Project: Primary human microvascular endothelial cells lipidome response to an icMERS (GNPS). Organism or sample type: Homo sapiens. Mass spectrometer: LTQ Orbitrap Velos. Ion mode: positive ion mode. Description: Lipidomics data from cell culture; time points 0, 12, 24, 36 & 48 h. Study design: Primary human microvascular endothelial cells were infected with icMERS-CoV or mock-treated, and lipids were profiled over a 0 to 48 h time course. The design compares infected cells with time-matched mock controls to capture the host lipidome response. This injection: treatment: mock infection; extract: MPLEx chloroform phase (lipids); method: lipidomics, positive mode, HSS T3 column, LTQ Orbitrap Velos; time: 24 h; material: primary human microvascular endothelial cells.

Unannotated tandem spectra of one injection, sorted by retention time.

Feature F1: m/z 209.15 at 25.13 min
192.123 (8), 191.088 (100), 181.159 (4), 173.138 (51), 167.149 (13), 153.166 (4), 151.178 (3), 149.041 (33), 147.147 (5), 139.025 (4), 135.178 (3), 131.119 (4), 125.054 (4), 109.111 (3), 95.041 (8)

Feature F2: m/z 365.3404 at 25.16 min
323.329 (12), 320.295 (17), 309.180 (7), 307.299 (11), 253.097 (9), 252.201 (28), 251.197 (16), 191.179 (8), 177.163 (8), 165.164 (14), 163.148 (12), 151.148 (26), 149.132 (16), 139.111 (7), 137.132 (35), 137.096 (10), 135.117 (20), 125.096 (7), 123.117 (100), 123.080 (16), 121.101 (26), 111.117 (21), 111.080 (9), 109.101 (80), 107.085 (15), 99.080 (9), 97.101 (23), 95.085 (55)

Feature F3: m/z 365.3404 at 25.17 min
348.288 (6), 347.307 (100), 329.247 (13), 323.302 (3), 319.382 (4), 309.292 (8), 307.237 (20), 291.337 (4), 281.316 (3), 277.286 (3), 263.237 (4), 253.062 (4), 239.171 (3), 237.293 (5), 223.236 (3), 221.209 (5), 205.173 (5), 191.075 (4), 165.149 (6), 151.118 (6), 137.160 (4), 123.066 (13), 111.114 (3), 109.087 (10), 95.038 (4)

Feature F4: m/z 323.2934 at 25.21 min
323.293 (100), 305.283 (32), 287.273 (9), 277.288 (17), 221.189 (11), 197.153 (14), 193.195 (11), 183.137 (16), 179.179 (11), 179.143 (13), 169.122 (11), 165.163 (20), 165.127 (15), 155.106 (29), 151.148 (29), 151.111 (14), 141.091 (13), 137.132 (39), 137.096 (21), 127.075 (15), 123.117 (47), 123.080 (17), 121.101 (10), 113.059 (53), 111.117 (17), 109.101 (46), 97.101 (16), 95.085 (30)

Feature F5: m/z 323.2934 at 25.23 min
305.300 (100), 287.290 (14), 277.307 (32), 267.241 (11), 265.216 (5), 253.204 (12), 249.274 (13), 239.221 (18), 225.157 (13), 221.191 (7), 211.156 (12), 207.217 (8), 197.188 (13), 193.212 (9), 183.131 (11), 179.198 (7), 169.132 (10), 165.171 (10), 163.166 (3), 151.151 (9), 137.110 (9), 127.128 (3), 123.129 (10), 111.101 (4), 109.111 (6)

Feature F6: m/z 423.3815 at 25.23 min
405.371 (100), 387.361 (18), 233.226 (6), 205.195 (7), 193.195 (6), 191.179 (13), 181.158 (4), 179.143 (4), 177.163 (10), 167.143 (4), 165.163 (10), 163.148 (16), 151.148 (35), 149.132 (12), 139.111 (9), 138.128 (4), 137.132 (20), 137.096 (6), 135.116 (6), 127.111 (6), 125.132 (7), 123.117 (34), 121.101 (8), 111.116 (15), 111.080 (10), 109.101 (49), 97.101 (15), 95.085 (19)

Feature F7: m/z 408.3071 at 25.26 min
406.321 (19), 391.305 (17), 390.384 (100), 389.453 (26), 372.402 (8), 364.369 (4), 363.286 (9), 362.340 (50), 352.277 (10), 350.386 (11), 348.404 (7), 332.381 (4), 295.221 (3), 294.247 (3), 266.175 (65), 250.213 (83), 249.206 (27), 248.196 (8), 222.246 (21), 221.184 (88), 220.201 (19), 206.200 (3), 151.169 (5), 109.119 (3)

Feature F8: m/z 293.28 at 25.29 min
275.282 (100), 237.230 (5), 235.292 (8), 221.202 (4), 219.186 (4), 209.220 (8), 195.124 (4), 193.217 (4), 191.177 (32), 177.123 (9), 167.168 (36), 165.171 (8), 163.214 (6), 149.195 (11), 139.125 (5), 137.110 (11), 135.117 (3), 123.138 (17), 121.085 (4), 111.111 (7), 109.141 (13), 107.137 (4), 97.132 (10), 95.090 (8)

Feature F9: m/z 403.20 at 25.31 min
386.344 (6), 385.356 (53), 357.314 (3), 348.237 (3), 347.171 (100), 345.299 (5), 333.294 (3), 329.182 (6), 316.307 (4), 300.334 (3), 291.094 (7), 283.299 (5), 281.288 (4), 277.172 (3), 263.330 (3), 217.117 (6), 151.177 (3), 149.147 (3), 123.150 (4), 111.149 (3)

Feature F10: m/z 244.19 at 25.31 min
244.191 (13), 227.164 (45), 209.153 (6), 198.185 (14), 181.158 (100), 163.148 (96), 125.096 (4), 123.116 (3), 121.101 (13), 111.116 (5), 111.080 (6), 107.085 (9), 97.101 (19), 97.064 (4), 95.085 (7), 93.069 (3)

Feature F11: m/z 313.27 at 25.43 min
313.274 (85), 295.248 (32), 285.287 (37), 281.226 (6), 268.283 (33), 267.240 (13), 263.241 (4), 257.235 (100), 239.245 (79), 221.257 (10), 187.201 (3), 165.145 (6), 151.170 (8), 137.124 (13), 125.115 (9), 123.111 (21), 109.084 (30), 97.116 (17), 95.085 (34), 85.121 (9), 83.100 (23), 81.100 (27), 67.051 (4)

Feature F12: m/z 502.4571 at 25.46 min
390.984 (4), 390.335 (100), 389.407 (10), 363.308 (51), 251.218 (4), 140.117 (9)

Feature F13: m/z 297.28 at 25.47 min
280.327 (3), 279.246 (100), 265.335 (22), 261.272 (26), 255.154 (3), 241.153 (16), 227.111 (10), 213.224 (14), 195.212 (5), 185.226 (7), 179.174 (3), 167.121 (5), 165.217 (5), 123.132 (4)

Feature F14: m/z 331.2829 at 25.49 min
314.270 (5), 313.281 (100), 233.194 (3), 229.138 (6), 205.178 (4), 191.130 (5), 177.190 (4), 149.037 (4)

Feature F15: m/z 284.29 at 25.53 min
266.267 (100), 255.314 (5), 249.275 (32), 240.267 (6), 214.159 (5), 185.227 (4), 172.144 (3), 164.199 (3), 71.076 (3)

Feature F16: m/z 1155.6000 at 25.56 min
1155.606 (100), 1138.753 (51), 1137.995 (49), 1131.604 (15), 1128.913 (9), 1125.638 (14), 1120.802 (10), 1110.809 (16), 1109.637 (20), 1078.932 (9), 1049.593 (22), 1043.993 (10), 1021.405 (11), 1018.399 (10), 1000.906 (13), 952.695 (9), 892.886 (9), 883.636 (9), 859.688 (11), 854.669 (10), 849.897 (14), 825.308 (14), 569.246 (13), 522.306 (10), 353.233 (9), 331.169 (9), 310.255 (10), 309.315 (66)

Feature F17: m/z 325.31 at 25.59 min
325.308 (100), 307.299 (11), 289.289 (8), 249.257 (3), 205.195 (4), 191.180 (5), 177.164 (5), 165.164 (6), 163.148 (8), 157.122 (3), 151.148 (8), 149.132 (11), 139.112 (6), 137.132 (13), 135.117 (7), 135.080 (5), 129.091 (5), 125.132 (4), 125.096 (4), 123.117 (19), 121.101 (8), 111.116 (11), 111.080 (4), 109.101 (24), 107.085 (4), 99.080 (4), 97.101 (13), 95.085 (17)

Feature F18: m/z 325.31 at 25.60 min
308.331 (7), 307.307 (100), 289.291 (30), 283.279 (7), 279.333 (5), 269.278 (4), 267.296 (4), 249.283 (7), 205.176 (5), 193.180 (4), 191.158 (7), 181.193 (6), 179.202 (5), 177.135 (4), 165.138 (7), 163.145 (5), 153.198 (3), 151.149 (4), 139.116 (4), 137.078 (11), 135.064 (4), 125.132 (4), 123.101 (14), 111.146 (8), 109.080 (7), 95.105 (5), 83.075 (3), 81.035 (3)

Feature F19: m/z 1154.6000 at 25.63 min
1146.498 (9), 1137.751 (100), 1137.019 (40), 1042.933 (9), 1024.311 (5), 1017.520 (4), 1008.710 (8), 1006.714 (5), 967.981 (4), 953.378 (4), 899.664 (5), 896.264 (4), 893.473 (4), 870.591 (4), 869.674 (5), 750.823 (4), 701.664 (4), 661.672 (6), 630.586 (9), 573.439 (4), 547.470 (5), 525.400 (5), 419.772 (4), 368.278 (8), 353.297 (9), 335.336 (7), 331.168 (8), 309.250 (96)

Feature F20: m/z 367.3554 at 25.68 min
350.334 (8), 349.341 (100), 340.368 (16), 331.311 (21), 326.387 (5), 323.344 (7), 321.312 (6), 311.219 (47), 309.353 (5), 307.302 (7), 293.291 (7), 265.233 (6), 251.257 (5), 237.195 (4), 233.240 (6), 207.134 (8), 205.162 (8), 193.200 (9), 191.207 (6), 165.166 (12), 151.161 (14), 139.146 (4), 137.093 (12), 123.114 (30), 111.100 (8), 109.129 (12), 97.126 (7), 95.131 (7)

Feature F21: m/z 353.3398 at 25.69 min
335.328 (17), 335.298 (14), 293.284 (9), 233.226 (17), 225.221 (11), 211.205 (10), 207.210 (11), 205.195 (10), 193.195 (16), 191.179 (40), 179.179 (12), 177.163 (17), 169.158 (10), 167.143 (16), 165.163 (31), 163.148 (16), 151.148 (93), 149.132 (37), 137.132 (55), 135.117 (19), 127.111 (28), 125.132 (18), 123.117 (93), 121.101 (14), 111.116 (64), 109.101 (100), 97.101 (59), 95.085 (46)

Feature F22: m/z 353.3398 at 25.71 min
335.335 (100), 317.325 (38), 309.334 (14), 307.366 (4), 297.303 (3), 293.286 (11), 275.290 (5), 251.290 (4), 247.243 (5), 239.216 (4), 233.259 (11), 225.180 (5), 211.224 (6), 209.243 (3), 207.208 (6), 193.237 (17), 191.224 (20), 179.202 (8), 169.193 (3), 151.172 (38), 149.135 (6), 127.108 (6), 125.126 (7), 123.130 (22), 111.132 (10), 97.136 (7), 95.128 (10)

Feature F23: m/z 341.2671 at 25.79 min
324.396 (11), 323.302 (100), 313.276 (18), 309.225 (4), 306.332 (4), 305.283 (17), 299.269 (64), 298.259 (10), 296.371 (14), 295.298 (5), 285.281 (22), 281.266 (37), 271.312 (3), 267.267 (16), 257.284 (6), 229.119 (26), 219.217 (5), 209.112 (3), 181.041 (3), 179.173 (5), 165.195 (5), 153.128 (4), 137.125 (4), 135.089 (7), 117.088 (16), 109.099 (5), 99.110 (5), 95.103 (7)

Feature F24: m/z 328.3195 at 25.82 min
328.320 (100), 311.294 (85), 310.310 (39), 268.300 (4), 267.267 (9), 123.117 (4), 111.116 (4), 109.101 (7), 97.101 (6), 95.085 (11)

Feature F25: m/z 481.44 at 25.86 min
464.365 (33), 463.422 (100), 462.442 (7), 449.459 (4), 445.424 (16), 435.407 (19), 425.335 (8), 423.434 (7), 421.411 (11), 417.368 (9), 407.429 (8), 393.466 (8), 379.201 (4), 365.369 (4), 351.357 (3), 323.317 (3), 295.134 (3), 225.176 (3), 193.126 (4), 123.091 (4)

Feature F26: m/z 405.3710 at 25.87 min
405.371 (100), 387.361 (9), 363.232 (3), 349.147 (3), 348.144 (4), 319.299 (4), 277.252 (5), 263.237 (4), 235.205 (5), 221.190 (3), 193.158 (4), 179.143 (5), 177.163 (4), 165.164 (3), 163.148 (5), 151.148 (5), 151.112 (5), 149.132 (5), 139.112 (11), 137.132 (6), 137.096 (16), 135.117 (5), 123.117 (13), 121.101 (7), 111.116 (6), 109.101 (14), 97.101 (5), 95.085 (7)

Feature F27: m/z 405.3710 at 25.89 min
388.341 (4), 387.424 (100), 369.391 (6), 363.303 (5), 361.403 (5), 349.287 (12), 347.339 (7), 345.329 (8), 331.388 (4), 321.350 (4), 319.337 (5), 317.284 (5), 293.216 (4), 277.303 (8), 266.312 (8), 263.225 (6), 261.299 (5), 249.294 (4), 248.275 (5), 235.180 (5), 233.222 (5), 205.200 (4), 195.124 (8), 177.162 (5), 151.130 (7), 137.171 (6), 123.152 (8), 109.108 (5)

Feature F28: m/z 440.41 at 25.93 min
423.365 (48), 422.424 (72), 412.302 (3), 405.423 (23), 404.400 (9), 395.366 (5), 387.425 (7), 385.212 (100), 384.354 (17), 383.350 (4), 382.370 (6), 380.353 (9), 367.382 (3), 358.365 (3), 357.342 (4), 356.301 (9), 352.320 (7), 314.272 (5), 267.157 (3), 141.156 (4)

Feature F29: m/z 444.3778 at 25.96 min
435.921 (8), 427.385 (56), 426.435 (100), 415.463 (4), 409.271 (11), 398.184 (4), 390.257 (4), 389.230 (21), 388.362 (51), 387.348 (7), 386.650 (20), 384.290 (13), 345.338 (19), 343.104 (8), 332.248 (5), 325.358 (4), 319.388 (5), 318.312 (5), 313.912 (5), 311.382 (5), 304.367 (4), 286.294 (7), 284.230 (5), 257.192 (9), 248.096 (4), 224.156 (17), 223.167 (20), 177.146 (8)

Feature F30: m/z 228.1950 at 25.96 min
228.195 (51), 211.169 (25), 210.185 (60), 193.158 (61), 175.148 (100), 165.163 (5), 151.148 (15), 151.111 (5), 149.132 (8), 147.117 (11), 137.096 (10), 135.116 (6), 133.101 (18), 129.091 (4), 125.095 (4), 123.116 (8), 123.080 (6), 121.101 (4), 119.085 (12), 115.075 (4), 111.117 (5), 111.080 (8), 109.101 (49), 107.085 (4), 97.101 (22), 97.064 (4), 95.085 (50), 93.070 (5)
